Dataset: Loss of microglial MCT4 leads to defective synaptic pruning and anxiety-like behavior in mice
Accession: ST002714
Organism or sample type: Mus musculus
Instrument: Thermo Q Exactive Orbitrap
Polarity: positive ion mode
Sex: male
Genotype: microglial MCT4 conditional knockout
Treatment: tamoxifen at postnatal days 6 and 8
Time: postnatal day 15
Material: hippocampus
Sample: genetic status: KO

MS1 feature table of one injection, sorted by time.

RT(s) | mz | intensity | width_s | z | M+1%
240 | 125.964 | 6.3e4 | 3 | - | -
241 | 155.011 | 9.5e4 | 3 | - | -
241 | 98.508 | 8.6e4 | 3 | - | -
241 | 92.503 | 7.4e4 | 6 | - | -
241 | 142.991 | 7.3e4 | 2 | - | -
241 | 110.013 | 1.9e5 | 4 | - | -
241 | 124.041 | 8.7e4 | 4 | - | -
241 | 231.971 | 7.7e4 | 9 | - | -
242 | 107.517 | 1.1e5 | 22 | - | -
242 | 94.065 | 8.3e4 | 9 | - | -
242 | 151.022 | 8.2e4 | 3 | - | -
242 | 186.131 | 6.4e4 | 6 | - | -
242 | 82.022 | 4.0e5 | 2 | - | -
242 | 174.002 | 7.7e4 | 2 | - | -
242 | 189.490 | 7.7e4 | 2 | - | -
242 | 90.507 | 7.4e5 | 5 | - | -
242 | 126.006 | 9.9e4 | 10 | - | -
242 | 186.118 | 9.7e4 | 10 | - | -
242 | 184.485 | 9.4e4 | 13 | - | -
243 | 154.985 | 7.0e5 | 7 | - | -
243 | 112.520 | 4.4e5 | 3 | - | -
243 | 182.978 | 2.0e5 | 7 | - | -
243 | 124.059 | 1.3e5 | 11 | - | -
243 | 111.537 | 1.3e5 | 15 | - | -
243 | 140.068 | 1.3e5 | 20 | - | -
243 | 188.458 | 1.2e5 | 10 | - | -
243 | 200.985 | 1.0e5 | 8 | - | -
243 | 123.551 | 1.0e5 | 7 | - | -
243 | 127.023 | 9.0e4 | 4 | - | -
243 | 109.516 | 6.9e4 | 3 | - | -
243 | 89.002 | 6.1e4 | 5 | - | -
243 | 102.128 | 5.7e4 | 4 | - | -
243 | 185.989 | 5.5e4 | 8 | - | -
244 | 91.007 | 2.3e5 | 1 | - | -
244 | 67.996 | 8.6e4 | 4 | - | -
244 | 188.979 | 6.3e4 | 3 | - | -
244 | 214.986 | 5.4e4 | 2 | - | -
244 | 139.013 | 1.0e5 | 4 | - | -
244 | 133.973 | 6.0e4 | 2 | - | -
244 | 108.524 | 4.5e4 | 3 | - | -
244 | 154.997 | 6.2e5 | 9 | - | -
244 | 155.001 | 1.2e5 | 3 | - | -
244 | 110.037 | 6.1e4 | 6 | - | -
244 | 106.992 | 4.1e4 | 2 | - | -
245 | 82.022 | 4.6e5 | 7 | - | -
245 | 94.546 | 2.3e5 | 9 | - | -
245 | 182.994 | 1.7e5 | 5 | - | -
245 | 94.547 | 1.2e5 | 2 | - | -
245 | 161.050 | 9.8e4 | 7 | - | -
245 | 198.011 | 8.3e4 | 4 | - | -
245 | 228.007 | 6.7e4 | 5 | - | -
245 | 80.988 | 5.7e4 | 4 | - | -
245 | 173.001 | 5.0e4 | 4 | - | -
245 | 168.484 | 1.9e5 | 9 | - | -
245 | 113.518 | 1.5e5 | 5 | - | -
245 | 142.070 | 5.1e4 | 1 | - | -
245 | 162.472 | 4.3e4 | 3 | - | -
245 | 97.969 | 3.8e5 | 7 | - | -
245 | 112.520 | 3.0e5 | 3 | - | -
245 | 103.955 | 9.8e4 | 12 | - | -
245 | 175.501 | 9.6e4 | 9 | - | -
245 | 183.982 | 9.2e4 | 7 | - | -
245 | 125.964 | 8.6e4 | 16 | - | -
245 | 316.914 | 8.2e4 | 6 | - | -
245 | 126.537 | 7.8e4 | 13 | - | -
245 | 227.011 | 7.4e4 | 6 | - | -
245 | 164.136 | 4.9e4 | 4 | - | -
246 | 115.964 | 4.3e5 | 7 | - | -
246 | 126.956 | 1.9e5 | 14 | - | -
246 | 348.071 | 1.5e5 | 17 | - | -
246 | 167.982 | 1.4e5 | 10 | - | -
246 | 126.989 | 1.0e5 | 10 | - | -
246 | 364.065 | 9.2e4 | 22 | - | -
246 | 199.001 | 6.4e4 | 1 | - | -
246 | 129.954 | 6.2e4 | 11 | - | -
246 | 90.507 | 6.6e5 | 5 | - | -
246 | 138.991 | 1.9e5 | 5 | - | -
246 | 183.986 | 1.8e5 | 3 | - | -
246 | 119.037 | 1.6e5 | 19 | - | -
246 | 260.011 | 1.3e5 | 13 | - | -
246 | 201.992 | 9.6e4 | 16 | - | -
246 | 110.052 | 6.6e4 | 4 | - | -
246 | 129.952 | 6.5e4 | 17 | - | -
246 | 159.990 | 5.6e4 | 3 | - | -
246 | 169.017 | 5.0e4 | 5 | - | -
246 | 140.011 | 4.8e5 | 18 | - | -
246 | 154.999 | 2.1e5 | 10 | - | -
246 | 147.971 | 1.8e5 | 9 | - | -
246 | 169.998 | 1.7e5 | 13 | - | -
246 | 189.980 | 1.4e5 | 12 | - | -
246 | 225.987 | 1.1e5 | 14 | - | -
246 | 127.023 | 9.8e4 | 2 | - | -
246 | 69.495 | 6.4e4 | 5 | - | -
246 | 99.988 | 5.7e4 | 3 | - | -
246 | 120.045 | 5.6e4 | 2 | - | -
246 | 127.972 | 5.5e4 | 2 | - | -
246 | 208.191 | 5.2e4 | 3 | - | -
246 | 187.004 | 5.0e4 | 3 | - | -
247 | 138.495 | 5.8e5 | 16 | - | -
247 | 214.004 | 2.9e5 | 13 | - | -
247 | 132.035 | 1.8e5 | 3 | - | -
247 | 114.517 | 7.5e4 | 4 | - | -
247 | 191.978 | 7.5e4 | 10 | - | -
247 | 173.957 | 6.7e4 | 2 | - | -
247 | 294.863 | 6.5e4 | 9 | - | -
247 | 211.004 | 5.5e4 | 4 | - | -
247 | 193.504 | 5.3e4 | 3 | - | -
247 | 162.998 | 2.8e5 | 16 | - | -
247 | 130.509 | 2.7e5 | 16 | - | -
247 | 109.516 | 4.5e4 | 2 | - | -
247 | 115.964 | 4.2e5 | 2 | - | -
247 | 109.989 | 8.7e4 | 4 | - | -
247 | 208.971 | 6.2e4 | 3 | - | -
247 | 190.993 | 2.4e5 | 15 | - | -
247 | 125.096 | 7.3e4 | 5 | - | -
247 | 122.551 | 7.2e4 | 4 | - | -
247 | 124.041 | 6.8e4 | 7 | - | -
248 | 70.013 | 4.2e5 | 3 | - | -
248 | 184.961 | 1.2e5 | 15 | - | -
248 | 98.515 | 1.1e5 | 6 | - | -
248 | 235.031 | 9.9e4 | 4 | - | -
248 | 139.024 | 8.4e4 | 6 | - | -
248 | 131.011 | 6.7e4 | 9 | - | -
248 | 115.017 | 6.5e4 | 2 | - | -
248 | 141.994 | 5.7e4 | 4 | - | -
248 | 172.153 | 5.3e4 | 5 | - | -
248 | 187.126 | 4.1e4 | 4 | - | -
248 | 88.076 | 6.2e5 | 17 | - | -
248 | 172.996 | 1.0e5 | 8 | - | -
248 | 242.983 | 8.9e4 | 12 | - | -
248 | 117.028 | 6.4e4 | 3 | - | -
248 | 126.005 | 6.1e4 | 9 | - | -
248 | 170.469 | 4.5e4 | 3 | - | -
249 | 155.001 | 8.5e4 | 10 | - | -
249 | 143.082 | 5.6e4 | 3 | - | -
249 | 187.960 | 7.5e4 | 16 | - | -
250 | 155.003 | 8.0e4 | 5 | - | -
250 | 102.040 | 7.5e4 | 12 | - | -
250 | 156.984 | 6.6e4 | 13 | - | -
250 | 90.529 | 4.6e4 | 3 | - | -
250 | 122.964 | 3.4e4 | 6 | - | -
250 | 88.509 | 5.7e5 | 3 | - | -
250 | 236.939 | 4.8e5 | 17 | - | -
250 | 154.984 | 4.7e5 | 7 | - | -
250 | 154.985 | 4.4e5 | 2 | - | -
250 | 70.013 | 4.4e5 | 2 | - | -
250 | 96.961 | 3.7e5 | 12 | - | -
250 | 277.965 | 3.7e5 | 12 | - | -
250 | 197.993 | 3.6e5 | 12 | - | -
250 | 102.030 | 3.0e5 | 3 | - | -
250 | 304.892 | 2.8e5 | 16 | - | -
250 | 72.937 | 2.5e5 | 7 | - | -
250 | 127.967 | 2.4e5 | 16 | - | -
250 | 276.897 | 2.2e5 | 13 | - | -
250 | 183.985 | 1.9e5 | 3 | - | -
250 | 299.913 | 1.9e5 | 8 | - | -
250 | 138.991 | 1.8e5 | 7 | - | -
250 | 249.970 | 1.6e5 | 14 | - | -
250 | 182.993 | 1.5e5 | 8 | - | -
250 | 113.960 | 1.4e5 | 10 | - | -
250 | 288.919 | 1.4e5 | 12 | - | -
250 | 217.999 | 1.4e5 | 8 | - | -
250 | 209.970 | 1.3e5 | 4 | - | -
250 | 232.961 | 1.3e5 | 7 | - | -
250 | 193.974 | 1.2e5 | 11 | - | -
250 | 196.039 | 1.1e5 | 21 | - | -
250 | 260.924 | 1.1e5 | 12 | - | -
250 | 339.904 | 8.7e4 | 10 | - | -
250 | 167.006 | 8.3e4 | 3 | - | -
250 | 236.957 | 7.8e4 | 19 | - | -
250 | 331.915 | 7.5e4 | 10 | - | -
250 | 112.956 | 7.3e4 | 14 | - | -
250 | 117.935 | 7.0e4 | 18 | - | -
250 | 318.887 | 5.6e4 | 4 | - | -
250 | 117.982 | 5.4e4 | 2 | - | -
250 | 82.519 | 5.3e4 | 2 | - | -
250 | 221.994 | 4.6e4 | 7 | - | -
250 | 89.107 | 4.2e4 | 3 | - | -
250 | 105.954 | 3.8e4 | 2 | - | -
250 | 185.989 | 3.6e4 | 2 | - | -
250 | 102.037 | 3.9e5 | 7 | - | -
250 | 238.928 | 1.7e5 | 16 | - | -
250 | 170.981 | 8.9e4 | 5 | - | -
250 | 109.989 | 8.5e4 | 3 | - | -
250 | 279.954 | 7.2e4 | 9 | - | -
250 | 251.959 | 6.4e4 | 7 | - | -
250 | 303.884 | 6.3e4 | 9 | - | -
250 | 190.004 | 5.2e4 | 2 | - | -
250 | 109.101 | 4.9e4 | 3 | - | -
250 | 188.979 | 4.8e4 | 4 | - | -
251 | 210.933 | 1.0e5 | 17 | - | -
251 | 391.284 | 4.6e4 | 2 | - | -
251 | 115.964 | 4.1e5 | 4 | - | -
251 | 112.520 | 2.0e5 | 2 | - | -
251 | 94.546 | 1.5e5 | 5 | - | -
251 | 182.979 | 1.1e5 | 8 | - | -
251 | 147.984 | 6.5e4 | 12 | - | -
251 | 164.136 | 5.5e4 | 11 | - | -
251 | 192.056 | 5.5e4 | 8 | - | -
251 | 67.996 | 5.2e4 | 5 | - | -
251 | 241.999 | 4.8e4 | 4 | - | -
251 | 90.507 | 3.8e5 | 3 | - | -
251 | 156.966 | 2.7e5 | 16 | - | -
251 | 102.013 | 2.7e5 | 14 | - | -
251 | 204.967 | 1.5e5 | 12 | - | -
251 | 159.965 | 1.4e5 | 10 | - | -
251 | 303.058 | 7.7e4 | 10 | - | -
251 | 536.165 | 6.4e4 | 7 | - | -
251 | 143.071 | 4.4e4 | 2 | - | -
251 | 289.927 | 3.7e4 | 3 | - | -
252 | 77.999 | 4.7e5 | 8 | - | -
252 | 180.471 | 7.1e4 | 3 | - | -
252 | 176.499 | 6.4e4 | 5 | - | -
252 | 88.509 | 5.0e5 | 9 | - | -
252 | 82.022 | 3.5e5 | 2 | - | -
252 | 72.081 | 3.0e5 | 15 | - | -
252 | 156.976 | 5.3e4 | 3 | - | -
252 | 161.002 | 3.7e4 | 3 | - | -
252 | 231.971 | 5.2e4 | 10 | - | -
252 | 140.982 | 3.7e4 | 4 | - | -
253 | 83.063 | 2.4e5 | 5 | - | -
253 | 109.990 | 8.3e4 | 5 | - | -
253 | 112.987 | 4.4e4 | 3 | - | -
253 | 70.013 | 7.0e5 | 4 | - | -
253 | 125.060 | 4.6e4 | 2 | - | -
253 | 206.938 | 3.9e4 | 8 | - | -
253 | 84.066 | 3.5e4 | 2 | - | -
253 | 118.065 | 4.6e4 | 4 | - | -
254 | 102.030 | 2.4e5 | 5 | - | -
254 | 153.128 | 4.3e4 | 10 | - | -
254 | 106.992 | 4.2e4 | 3 | - | -
254 | 172.153 | 4.4e4 | 16 | - | -
254 | 182.977 | 1.2e5 | 15 | - | -
254 | 133.975 | 1.1e5 | 5 | - | -
254 | 94.547 | 1.0e5 | 6 | - | -
254 | 115.017 | 7.3e4 | 5 | - | -
254 | 208.944 | 6.8e4 | 17 | - | -
254 | 111.538 | 6.5e4 | 3 | - | -
254 | 164.930 | 5.0e4 | 3 | - | -
254 | 211.968 | 4.6e4 | 7 | - | -
254 | 139.048 | 4.1e4 | 2 | - | -
255 | 82.022 | 4.0e5 | 10 | - | -
255 | 73.532 | 1.1e5 | 5 | - | -
255 | 155.013 | 9.3e4 | 19 | - | -
255 | 155.002 | 6.4e4 | 6 | - | -
255 | 169.009 | 5.7e4 | 8 | - | -
255 | 129.959 | 4.6e4 | 6 | - | -
255 | 142.991 | 3.7e4 | 4 | - | -
255 | 77.999 | 5.5e5 | 9 | - | -
255 | 110.009 | 5.9e4 | 6 | - | -
255 | 117.982 | 4.7e4 | 4 | - | -
255 | 183.982 | 4.6e4 | 8 | - | -
255 | 132.004 | 3.7e4 | 2 | - | -
256 | 89.506 | 2.8e5 | 2 | - | -
256 | 222.504 | 4.7e4 | 3 | - | -
256 | 118.032 | 4.4e4 | 8 | - | -
256 | 103.532 | 5.0e4 | 8 | - | -
256 | 131.011 | 4.5e4 | 7 | - | -
256 | 366.865 | 4.5e4 | 8 | - | -
257 | 133.975 | 1.1e5 | 2 | - | -
257 | 82.519 | 5.0e4 | 3 | - | -
257 | 140.982 | 4.3e4 | 2 | - | -
257 | 234.944 | 4.0e4 | 3 | - | -
257 | 323.888 | 3.6e4 | 3 | - | -
257 | 98.060 | 3.5e4 | 21 | - | -
257 | 72.937 | 2.5e5 | 12 | - | -
257 | 112.021 | 1.1e5 | 2 | - | -
257 | 89.002 | 5.9e4 | 3 | - | -
257 | 128.971 | 4.8e4 | 4 | - | -
257 | 111.055 | 3.6e4 | 2 | - | -
257 | 100.112 | 3.4e4 | 2 | - | -
257 | 188.979 | 3.6e4 | 2 | - | -
257 | 129.091 | 3.5e4 | 5 | - | -
257 | 89.011 | 3.0e4 | 4 | - | -
258 | 134.045 | 4.8e4 | 5 | - | -
258 | 391.284 | 4.1e4 | 23 | - | -
258 | 225.996 | 4.0e4 | 14 | - | -
258 | 104.107 | 4.0e4 | 3 | - | -
258 | 190.988 | 3.7e4 | 4 | - | -
258 | 77.001 | 4.4e4 | 14 | - | -
258 | 97.065 | 3.7e4 | 3 | - | -
258 | 97.040 | 3.3e4 | 3 | - | -
258 | 157.122 | 3.1e4 | 5 | - | -
259 | 87.004 | 2.7e5 | 6 | - | -
259 | 139.497 | 2.9e4 | 2 | - | -
259 | 125.530 | 3.7e4 | 5 | - | -
259 | 155.071 | 3.7e4 | 3 | - | -
259 | 154.985 | 2.1e5 | 6 | - | -
259 | 133.975 | 1.2e5 | 3 | - | -
259 | 261.917 | 6.8e4 | 13 | - | -
259 | 180.160 | 5.9e4 | 3 | - | -
259 | 184.990 | 4.6e4 | 5 | - | -
259 | 121.101 | 4.5e4 | 12 | - | -
259 | 167.020 | 4.2e4 | 3 | - | -
259 | 131.035 | 3.0e4 | 3 | - | -
260 | 174.977 | 4.3e4 | 14 | - | -
260 | 118.065 | 3.8e4 | 2 | - | -
261 | 124.040 | 7.0e4 | 24 | - | -
261 | 141.994 | 4.0e4 | 2 | - | -
261 | 141.953 | 3.9e4 | 5 | - | -
261 | 158.154 | 3.2e4 | 4 | - | -
261 | 225.987 | 3.0e4 | 3 | - | -
261 | 191.935 | 3.2e4 | 4 | - | -
261 | 111.023 | 9.0e4 | 5 | - | -
261 | 168.010 | 4.5e4 | 3 | - | -
261 | 296.971 | 4.5e4 | 3 | - | -
261 | 136.076 | 2.9e4 | 4 | - | -
262 | 135.117 | 3.1e4 | 3 | - | -
262 | 122.019 | 3.0e4 | 5 | - | -
262 | 88.525 | 3.8e4 | 3 | - | -
262 | 124.041 | 3.4e4 | 6 | - | -
263 | 257.967 | 3.6e4 | 5 | - | -
263 | 206.938 | 3.1e4 | 1 | - | -
263 | 199.133 | 2.8e4 | 4 | - | -
263 | 154.985 | 1.4e5 | 2 | - | -
263 | 133.975 | 9.9e4 | 6 | - | -
263 | 140.982 | 4.0e4 | 5 | - | -
263 | 184.486 | 2.8e4 | 2 | - | -
263 | 109.065 | 2.7e4 | 4 | - | -
264 | 159.966 | 5.2e4 | 3 | - | -
264 | 157.029 | 4.0e4 | 4 | - | -
264 | 130.978 | 3.8e4 | 4 | - | -
264 | 241.216 | 3.0e4 | 3 | - | -
264 | 125.972 | 2.9e4 | 1 | - | -
264 | 109.515 | 2.8e4 | 5 | - | -
264 | 127.112 | 3.2e4 | 15 | - | -
264 | 227.128 | 2.8e4 | 2 | - | -
265 | 154.999 | 6.1e4 | 5 | - | -
265 | 104.107 | 4.7e4 | 4 | - | -
265 | 112.956 | 3.5e4 | 10 | - | -
265 | 215.016 | 2.4e4 | 3 | - | -
265 | 88.023 | 6.5e5 | 7 | - | -
265 | 326.920 | 3.1e4 | 3 | - | -
265 | 190.988 | 3.1e4 | 17 | - | -
266 | 100.029 | 3.3e4 | 4 | - | -
266 | 151.076 | 3.0e4 | 4 | - | -
266 | 184.990 | 4.7e4 | 5 | - | -
266 | 112.510 | 3.6e4 | 7 | - | -
266 | 87.055 | 3.3e4 | 4 | - | -
266 | 196.040 | 3.2e4 | 3 | - | -
266 | 316.914 | 3.1e4 | 3 | - | -
266 | 182.977 | 8.0e4 | 7 | - | -
266 | 111.537 | 3.3e4 | 3 | - | -
266 | 296.971 | 3.3e4 | 3 | - | -
266 | 139.497 | 3.0e4 | 3 | - | -
266 | 134.045 | 2.9e4 | 3 | - | -
266 | 142.991 | 2.9e4 | 2 | - | -
267 | 190.979 | 3.4e4 | 4 | - | -
267 | 141.965 | 3.4e4 | 6 | - | -
267 | 184.486 | 3.2e4 | 6 | - | -
267 | 173.117 | 3.1e4 | 4 | - | -
267 | 318.908 | 2.9e4 | 3 | - | -
267 | 111.055 | 2.6e4 | 3 | - | -
267 | 118.032 | 3.7e4 | 18 | - | -
268 | 98.071 | 3.5e4 | 5 | - | -
268 | 116.107 | 3.6e4 | 2 | - | -
268 | 97.040 | 3.5e4 | 11 | - | -
268 | 181.015 | 3.3e4 | 2 | - | -
268 | 199.169 | 3.1e4 | 5 | - | -
269 | 224.988 | 3.0e4 | 10 | - | -
269 | 67.510 | 2.8e4 | 2 | - | -
269 | 154.984 | 1.1e5 | 5 | - | -
269 | 154.999 | 4.7e4 | 6 | - | -
269 | 199.133 | 3.2e4 | 8 | - | -
269 | 247.965 | 2.8e4 | 3 | - | -
269 | 100.112 | 2.6e4 | 4 | - | -
269 | 157.123 | 3.6e4 | 11 | - | -
269 | 136.076 | 3.5e4 | 5 | - | -
269 | 222.504 | 3.3e4 | 3 | - | -
270 | 119.014 | 4.1e4 | 3 | - | -
270 | 181.084 | 3.5e4 | 2 | - | -
270 | 102.037 | 1.1e5 | 3 | - | -
270 | 100.039 | 4.1e4 | 43 | - | -
270 | 355.876 | 3.7e4 | 4 | - | -
270 | 220.891 | 3.6e4 | 8 | - | -
270 | 215.016 | 3.1e4 | 3 | - | -
270 | 144.024 | 2.6e4 | 3 | - | -
271 | 135.003 | 4.5e4 | 3 | - | -
271 | 94.521 | 4.5e4 | 5 | - | -
271 | 183.138 | 3.7e4 | 14 | - | -
271 | 183.982 | 3.6e4 | 9 | - | -
271 | 85.028 | 3.5e4 | 4 | - | -
271 | 128.046 | 2.9e4 | 3 | - | -
271 | 136.022 | 2.4e4 | 3 | - | -
271 | 110.016 | 1.2e5 | 8 | - | -
271 | 154.984 | 1.0e5 | 4 | - | -
271 | 102.030 | 9.8e4 | 5 | - | -
271 | 182.977 | 8.7e4 | 5 | - | -
271 | 119.001 | 7.4e4 | 17 | - | -
271 | 98.961 | 3.7e4 | 9 | - | -
271 | 185.154 | 3.3e4 | 3 | - | -
271 | 227.128 | 2.8e4 | 3 | - | -
271 | 140.991 | 2.8e4 | 5 | - | -
271 | 151.112 | 2.7e4 | 4 | - | -
271 | 133.975 | 1.0e5 | 21 | - | -
271 | 128.971 | 3.7e4 | 13 | - | -
271 | 122.019 | 3.6e4 | 29 | - | -
271 | 184.990 | 3.4e4 | 7 | - | -
271 | 101.012 | 2.9e4 | 7 | - | -
271 | 130.982 | 2.6e4 | 3 | - | -
